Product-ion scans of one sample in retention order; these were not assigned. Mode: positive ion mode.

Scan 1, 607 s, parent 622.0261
168.0020  3; 208.9680  7; 226.9727  3; 246.9802  5; 266.9402  12; 268.9207  5; 270.9132  3; 281.1186  3; 290.9507  3; 292.2678  5; 307.9670  4; 318.9739  5; 321.8329  4; 323.0387  3; 333.9454  3; 347.9536  4; 351.9651  4; 371.9623  4; 407.1133  3; 415.9740  4; 455.9913  3; 460.7081  4; 487.1533  4; 492.7548  3; 504.4869  6; 512.2685  4; 539.8073  5; 540.0002  10; 563.0029  4; 573.4468  5; 579.0651  4; 580.0659  4; 588.9191  4; 593.0539  4; 620.3584  3; 622.0305  100

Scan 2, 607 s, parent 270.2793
85.1008  10; 141.1646  12; 141.9861  16; 155.0007  11; 163.0133  11; 184.9806  6; 228.1493  8; 231.9339  6; 249.9121  10; 270.2767  100

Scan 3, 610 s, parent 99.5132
88.0055  26; 96.0106  37; 97.0117  100; 97.0326  36

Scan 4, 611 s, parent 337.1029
131.0000  8; 152.9987  6; 181.0195  6; 226.0216  5; 254.8986  8; 261.1506  8; 306.8588  7; 308.8954  4; 313.2037  7; 318.9921  7; 325.3842  6; 330.8558  4; 331.2107  11; 335.2652  6; 337.1060  100

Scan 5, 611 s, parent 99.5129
88.0025  23; 89.0037  22; 89.9509  28; 90.9460  23; 97.0104  100

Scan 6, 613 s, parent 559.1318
75.0413  6; 80.9497  3; 157.9894  3; 169.0301  3; 191.0048  2; 223.0667  3; 225.0463  4; 226.0423  6; 227.0301  3; 265.0284  3; 270.9773  4; 281.0247  2; 287.0082  3; 288.0006  4; 299.0778  3; 300.0678  6; 301.0597  4; 302.0574  3; 324.7819  3; 356.0700  6; 357.0634  3; 358.0610  3; 361.0271  4; 371.1032  10; 372.1031  5; 373.0997  25; 375.0898  3; 382.8809  3; 405.9634  3; 407.7529  4; 420.7379  3; 423.0966  3; 507.0599  3; 514.2084  3; 516.7797  3; 559.1310  100

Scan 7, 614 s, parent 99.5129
88.0060  100; 96.0069  41; 97.0109  92; 98.0070  36

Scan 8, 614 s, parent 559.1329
143.0872  3; 150.0465  3; 166.9097  2; 193.1180  3; 223.0651  7; 225.0493  6; 226.0383  3; 242.0751  3; 248.9456  2; 267.9958  2; 284.0490  2; 284.9767  2; 285.1633  2; 300.0765  3; 301.0598  8; 337.1076  2; 356.0733  2; 357.0725  7; 360.0301  2; 371.1121  5; 372.1252  2; 373.0545  2; 373.1009  19; 374.1020  10; 416.2934  2; 428.7921  2; 460.2663  3; 484.2402  2; 496.7456  3; 515.2032  3; 516.9465  2; 517.9320  2; 534.1945  3; 535.1790  2; 550.3163  2; 559.1295  100

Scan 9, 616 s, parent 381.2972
153.0289  8; 158.0881  16; 170.1557  14; 182.0813  10; 189.0019  11; 194.9939  9; 203.0219  14; 218.9939  8; 263.2369  13; 272.9680  9; 295.1935  11; 296.8380  8; 297.0873  8; 305.8353  9; 310.8387  12; 314.1494  9; 335.3655  14; 337.1236  9; 338.3343  7; 341.1762  9; 341.2340  9; 350.9941  12; 356.1050  12; 357.1825  11; 361.1874  9; 364.9404  7; 372.0058  10; 378.8445  5; 378.8961  9; 381.3023  100

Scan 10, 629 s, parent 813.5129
109.0251  1; 145.1015  1; 148.1162  1; 161.1317  2; 163.1464  1; 172.1167  1; 203.0542  1; 243.0789  1; 259.2051  2; 260.2106  1; 261.2212  2; 262.2170  1; 301.0893  1; 333.2437  1; 335.2634  2; 336.2540  2; 415.8795  1; 497.3148  1; 519.2947  6; 520.3000  2; 521.3065  1; 535.2920  5; 536.2916  1; 591.3228  1; 594.4588  1; 611.4749  1; 612.4771  7; 613.4667  2; 675.4126  1; 757.5377  1; 795.4825  1; 810.5035  1; 810.9818  1; 811.0460  1; 811.5169  1; 813.5140  100

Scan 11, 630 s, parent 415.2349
83.0468  13; 85.0264  12; 98.9766  25; 152.9899  11; 158.9950  16; 161.1391  14; 177.0092  20; 191.1055  15; 196.1080  15; 237.0619  13; 259.2057  18; 261.2286  21; 275.0952  17; 276.0894  13; 293.0598  19; 311.0648  12; 315.1834  17; 317.1754  11; 333.1772  22; 333.2372  16; 335.1862  34; 335.2650  19; 336.1960  18; 339.1153  26; 348.8951  12; 349.2374  20; 351.1960  15; 385.7276  17; 394.2062  13; 394.7462  13; 406.1622  15; 406.2392  100; 406.6932  19; 406.7381  92; 407.2436  16; 408.7264  13

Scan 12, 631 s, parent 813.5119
109.1215  1; 112.9921  1; 135.1143  2; 166.1257  1; 242.2014  1; 244.0922  1; 259.2040  3; 260.2135  3; 261.2181  2; 301.0914  1; 315.0992  1; 327.1090  2; 334.2410  2; 335.2616  4; 336.1980  1; 336.2516  2; 376.2607  1; 406.2354  2; 415.1588  1; 519.2939  4; 520.2979  2; 535.2896  9; 536.2935  1; 537.2823  1; 553.2473  1; 591.3193  1; 611.4567  2; 612.4739  7; 613.4124  1; 613.4855  2; 633.3594  2; 716.1583  1; 792.4529  1; 801.5208  1; 811.4742  1; 813.5129  100

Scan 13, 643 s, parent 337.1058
123.1159  12; 125.0642  6; 133.9302  7; 147.0150  9; 164.0379  7; 220.8871  7; 221.9662  5; 222.1109  5; 223.8300  4; 227.0911  8; 255.8557  7; 261.8507  5; 263.8271  6; 277.3066  5; 292.0272  8; 293.0581  8; 318.9869  6; 335.1775  11; 337.1060  100

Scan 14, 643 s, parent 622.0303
119.0639  5; 122.9865  4; 184.8900  4; 212.9159  4; 222.9827  6; 227.9294  8; 238.9123  5; 285.9570  6; 309.1691  6; 309.9378  6; 353.1733  6; 353.8882  4; 353.9700  5; 370.8161  5; 371.8955  5; 373.9727  4; 442.7633  6; 454.7249  5; 455.9799  10; 463.3142  6; 475.9931  4; 486.6627  5; 540.0232  8; 547.1992  5; 556.6554  4; 557.1874  4; 557.6351  5; 560.9556  4; 579.9826  7; 580.6039  4; 598.5850  4; 600.5092  5; 619.3622  5; 619.4568  4; 620.4606  6; 622.0280  100

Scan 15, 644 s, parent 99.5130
74.9339  11; 97.0114  100; 97.0771  8; 98.0100  12

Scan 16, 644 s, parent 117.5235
74.9269  65; 76.9346  84; 115.9666  100

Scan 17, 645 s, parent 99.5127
88.0077  16; 89.0035  16; 92.9484  8; 94.9513  7; 97.0103  100; 98.0078  16

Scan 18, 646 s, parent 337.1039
150.0630  6; 200.9512  5; 212.8871  7; 230.8745  6; 230.9497  5; 231.8936  6; 250.8546  6; 254.8903  8; 266.8930  7; 306.9041  7; 310.8509  11; 311.8253  6; 315.1531  9; 326.8953  11; 332.8863  4; 335.2219  6; 337.1033  100

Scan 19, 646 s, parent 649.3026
158.9944  3; 195.1247  5; 245.8833  4; 307.7407  4; 322.1760  5; 327.1411  3; 369.0183  5; 412.4162  4; 417.1761  3; 419.1885  3; 445.2258  4; 447.2100  7; 462.2076  3; 475.2119  5; 476.2498  4; 487.2180  3; 492.4274  3; 518.1285  4; 520.2428  3; 523.4158  6; 533.2025  3; 533.2363  3; 534.2703  4; 547.2236  8; 547.2607  7; 566.5464  3; 575.2678  15; 576.2601  4; 577.2586  3; 585.4249  4; 589.5121  4; 621.2267  4; 621.3068  4; 622.3285  4; 635.2773  4; 649.3049  100

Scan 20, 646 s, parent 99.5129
79.0012  9; 87.0054  14; 87.9962  5; 97.0106  100; 98.0078  12

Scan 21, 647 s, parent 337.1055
83.0817  7; 90.9764  11; 168.0909  6; 197.8540  7; 268.8598  9; 278.2534  11; 279.2648  5; 309.1464  9; 335.1273  5; 335.2094  7; 337.1058  100

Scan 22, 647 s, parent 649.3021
83.0867  10; 90.9803  17; 233.1786  11; 283.1453  8; 294.9695  14; 303.0386  12; 351.7125  8; 371.0157  8; 405.1634  8; 431.1874  11; 459.2209  14; 461.2082  16; 467.6512  10; 477.1236  11; 488.1401  11; 488.9856  11; 501.1908  9; 505.2369  8; 505.4052  8; 509.4944  17; 547.2246  17; 547.2725  8; 553.0648  8; 561.6796  9; 562.5901  8; 562.6607  11; 575.0145  10; 575.2617  33; 577.2677  18; 585.6420  12; 623.5952  9; 628.1503  9; 628.3141  9; 633.2599  9; 647.4309  11; 649.2938  100

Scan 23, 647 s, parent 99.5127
83.0865  12; 87.0058  19; 88.0082  19; 88.0398  18; 97.0102  100; 97.0455  10

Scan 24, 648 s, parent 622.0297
133.0769  7; 164.9606  7; 197.9710  5; 246.9253  11; 247.9957  5; 250.9207  6; 265.9355  10; 269.9420  6; 287.9468  6; 296.9495  6; 316.7760  7; 329.9604  6; 331.9309  8; 331.9529  7; 337.8138  6; 345.2459  7; 349.9711  5; 352.9528  8; 373.9766  8; 391.9751  6; 413.9668  8; 414.9525  5; 434.1858  8; 455.9844  7; 473.2267  7; 510.7703  6; 540.0022  12; 554.6230  6; 558.0347  5; 559.6917  5; 561.7307  7; 572.3101  5; 579.9959  6; 585.4027  9; 620.3410  5; 622.0301  100

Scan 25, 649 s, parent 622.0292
164.9555  10; 178.1311  11; 182.8783  8; 191.0009  7; 227.1316  14; 227.9829  9; 246.9187  8; 248.9190  9; 252.9238  7; 268.9191  9; 302.7854  7; 309.9468  8; 311.1209  10; 325.1989  7; 331.9182  7; 331.9539  20; 361.1429  7; 374.7850  7; 393.8928  7; 393.9598  7; 394.7513  7; 415.9724  7; 460.2235  7; 460.7032  8; 485.6696  13; 514.7557  7; 517.6951  8; 531.6368  7; 540.0027  16; 558.0116  10; 583.9313  7; 602.6193  7; 603.4610  9; 605.1724  18; 619.4517  7; 622.0300  100

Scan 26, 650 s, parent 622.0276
164.9173  10; 224.8524  7; 227.9357  6; 228.9686  5; 229.9622  6; 245.9383  7; 245.9780  6; 286.8278  8; 287.9449  13; 290.9441  6; 292.8981  8; 310.1768  6; 315.8163  7; 331.7691  6; 331.9387  13; 332.9511  5; 349.9663  10; 393.9700  11; 407.7195  8; 413.9702  7; 415.9721  7; 416.9670  5; 449.3008  7; 463.1091  8; 492.6657  7; 492.7094  8; 497.4095  6; 533.3157  12; 538.6603  7; 550.7744  7; 558.0186  12; 580.7550  7; 602.6299  6; 618.8821  11; 620.3707  6; 622.0258  100

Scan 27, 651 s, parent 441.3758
80.9473  6; 85.0659  15; 116.9825  9; 121.1581  9; 131.0848  14; 146.9322  7; 151.1460  11; 174.8647  11; 177.1652  9; 187.1515  14; 191.8997  12; 199.0373  10; 203.0183  6; 210.9314  8; 226.1671  9; 259.2297  12; 264.2451  13; 264.9297  9; 271.2533  12; 279.9048  8; 287.2398  8; 287.9609  9; 288.2393  11; 301.2245  10; 308.9517  10; 343.7916  8; 347.7953  5; 361.8286  13; 368.8060  8; 376.1945  12; 394.7111  11; 415.8476  8; 416.8004  7; 418.9871  9; 436.2650  9; 441.3748  100

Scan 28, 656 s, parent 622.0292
125.9510  5; 183.9503  5; 187.9514  5; 232.9927  6; 241.1894  6; 244.1709  6; 245.9357  5; 287.9539  9; 289.9639  6; 291.1911  6; 308.9713  5; 313.2714  10; 351.9731  10; 354.9597  6; 364.1361  6; 386.6628  6; 386.9432  5; 398.6754  4; 413.9515  8; 422.8490  5; 460.7826  6; 475.9857  10; 477.9887  7; 478.0179  9; 508.8514  5; 529.7587  4; 532.1888  4; 539.9467  5; 540.9857  5; 558.0157  8; 559.7458  5; 584.0124  5; 602.4744  6; 614.7985  5; 620.3176  6; 622.0287  100

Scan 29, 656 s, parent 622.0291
83.0864  12; 133.9282  8; 147.0264  10; 186.9667  7; 189.1641  10; 199.0898  10; 204.9742  10; 218.8524  10; 221.9339  6; 245.9465  11; 254.9217  7; 267.9226  7; 272.9336  15; 272.9885  6; 284.8250  6; 285.9564  6; 290.9347  9; 326.8503  11; 332.8426  8; 333.9565  8; 351.9568  6; 369.2704  9; 393.9643  15; 395.9674  7; 401.4074  8; 414.9595  6; 437.9776  6; 477.9786  11; 502.6939  6; 536.7029  10; 542.3034  8; 553.0933  8; 556.6815  8; 574.6104  10; 593.3526  6; 622.0323  100

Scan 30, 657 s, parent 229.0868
119.9537  14; 145.0622  11; 145.9574  13; 147.0417  10; 148.0449  7; 163.9369  9; 163.9680  14; 175.0369  17; 181.9533  5; 182.9514  10; 186.9809  23; 200.9746  9; 204.8418  7; 211.1317  11; 212.8794  6; 214.0629  11; 215.0555  13; 227.1533  13; 229.0828  100

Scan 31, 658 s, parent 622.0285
117.0880  6; 121.0163  8; 170.9675  5; 173.1367  5; 230.8936  6; 239.9397  5; 267.9347  6; 274.9102  6; 289.9487  5; 295.0619  5; 301.8750  5; 311.9489  6; 315.8136  6; 326.8322  8; 337.0931  6; 339.1166  5; 367.2125  5; 373.9611  5; 407.7889  5; 413.9777  11; 414.4089  6; 455.9966  5; 461.3444  6; 471.6570  5; 475.9986  12; 479.6843  5; 501.3267  5; 513.7234  5; 532.6035  7; 537.6747  7; 552.6980  5; 556.6462  6; 590.9581  7; 619.3555  8; 620.4019  6; 622.0266  100

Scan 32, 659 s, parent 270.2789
148.0877  74; 168.9770  84; 193.0550  68; 227.2609  68; 249.0418  81; 252.2270  61; 252.2665  68; 265.9713  100; 266.7205  65; 268.2697  81

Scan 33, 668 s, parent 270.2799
83.0862  7; 97.1064  9; 111.1121  6; 116.9602  6; 161.9888  9; 230.8827  5; 233.1328  3; 241.8849  5; 242.0598  6; 252.1852  7; 253.9106  5; 270.2821  100

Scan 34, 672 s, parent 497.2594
85.0292  11; 91.0392  17; 95.0881  9; 140.9860  9; 157.0810  9; 171.0393  8; 174.9886  12; 177.0269  10; 179.0359  9; 185.0149  14; 189.0032  32; 193.0055  9; 193.0343  9; 195.0308  8; 199.0025  12; 202.9771  10; 203.0231  17; 225.0359  12; 227.0585  9; 243.0479  9; 245.0494  18; 287.1235  8; 311.0251  11; 332.1538  48; 333.1404  9; 334.1572  11; 335.1524  100; 335.2571  28; 336.1525  35; 336.2589  8; 337.1452  34; 338.1522  9; 339.1533  10; 377.2726  8; 416.2346  8; 479.2936  13

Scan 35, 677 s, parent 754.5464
131.0351  2; 155.0552  2; 163.1479  1; 184.0714  6; 184.8847  1; 197.0026  1; 311.2913  2; 313.1713  1; 313.2728  3; 401.2823  1; 423.9147  1; 424.7346  1; 432.7220  1; 436.1725  2; 456.9362  1; 470.2184  1; 500.3253  1; 517.0655  1; 519.8422  2; 528.8840  1; 584.1627  1; 591.3671  1; 611.4655  1; 613.4504  2; 625.5309  2; 627.4558  2; 630.5997  2; 632.3430  1; 642.6253  2; 652.6316  1; 653.8077  1; 710.8774  2; 710.9319  2; 729.5287  1; 751.8240  2; 754.5427  100

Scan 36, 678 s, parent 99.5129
82.0667  18; 88.0052  66; 89.9484  19; 92.9502  24; 97.0123  100; 97.9417  17; 98.0059  24

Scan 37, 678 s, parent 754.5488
133.9736  4; 171.1002  6; 184.0731  10; 207.9424  5; 215.1185  4; 267.1576  6; 284.8098  4; 285.8107  4; 313.8170  6; 320.2522  7; 337.1049  9; 341.8471  5; 346.7901  4; 363.7859  7; 376.7497  4; 385.2510  4; 395.2471  4; 416.9989  4; 500.3099  8; 502.3490  4; 505.3404  6; 524.4788  4; 557.4758  4; 563.2618  4; 566.9260  5; 589.8424  4; 590.4975  6; 611.4685  10; 625.4979  4; 657.4012  4; 682.5535  4; 684.9468  4; 716.4576  5; 738.9165  4; 751.4423  4; 754.5432  100

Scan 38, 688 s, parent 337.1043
98.1064  7; 111.1157  7; 188.8814  5; 190.8327  4; 192.1862  6; 210.9910  3; 225.1057  5; 276.0698  4; 283.1452  5; 311.8862  3; 321.3169  6; 335.2194  4; 335.2603  10; 337.1022  100

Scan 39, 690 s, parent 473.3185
148.1203  4; 173.0323  9; 231.9265  5; 241.2155  4; 249.0688  54; 250.0699  8; 253.8954  4; 284.8270  7; 285.8265  5; 305.1325  19; 305.8314  6; 308.8686  5; 315.7679  4; 320.0256  5; 325.8361  3; 334.8174  7; 342.6860  4; 344.1796  3; 358.7980  3; 361.1902  97; 362.1992  19; 362.7693  4; 363.2842  4; 364.2070  4; 388.7874  3; 403.7798  4; 404.7684  7; 417.2548  45; 418.2594  6; 426.9158  4; 433.2908  4; 434.7411  5; 435.9587  6; 467.2506  6; 471.3172  7; 473.3188  100

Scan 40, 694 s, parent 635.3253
416.1967  1; 417.2087  2; 418.1883  2; 419.1743  1; 431.1920  3; 432.1964  1; 433.2033  4; 433.2333  4; 434.1973  1; 434.2404  3; 445.2062  3; 446.2081  2; 447.2136  6; 448.2247  2; 459.2151  1; 460.2263  7; 461.2359  9; 462.2311  3; 473.2263  1; 474.2366  2; 487.2635  2; 489.2622  2; 506.2278  2; 517.2681  1; 519.2361  2; 533.2613  2; 534.2561  4; 535.2709  3; 561.2288  2; 561.2880  26; 562.2862  6; 563.3030  12; 564.3004  3; 607.2971  2; 621.3120  2; 635.3218  100

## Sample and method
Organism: Citrus sinensis
Instrument: maXis 4G
Preparation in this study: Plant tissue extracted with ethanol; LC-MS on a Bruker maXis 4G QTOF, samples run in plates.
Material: Leaf
Strain: Ruby Red
Health: Survivor
Hlb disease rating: 2
Genotype: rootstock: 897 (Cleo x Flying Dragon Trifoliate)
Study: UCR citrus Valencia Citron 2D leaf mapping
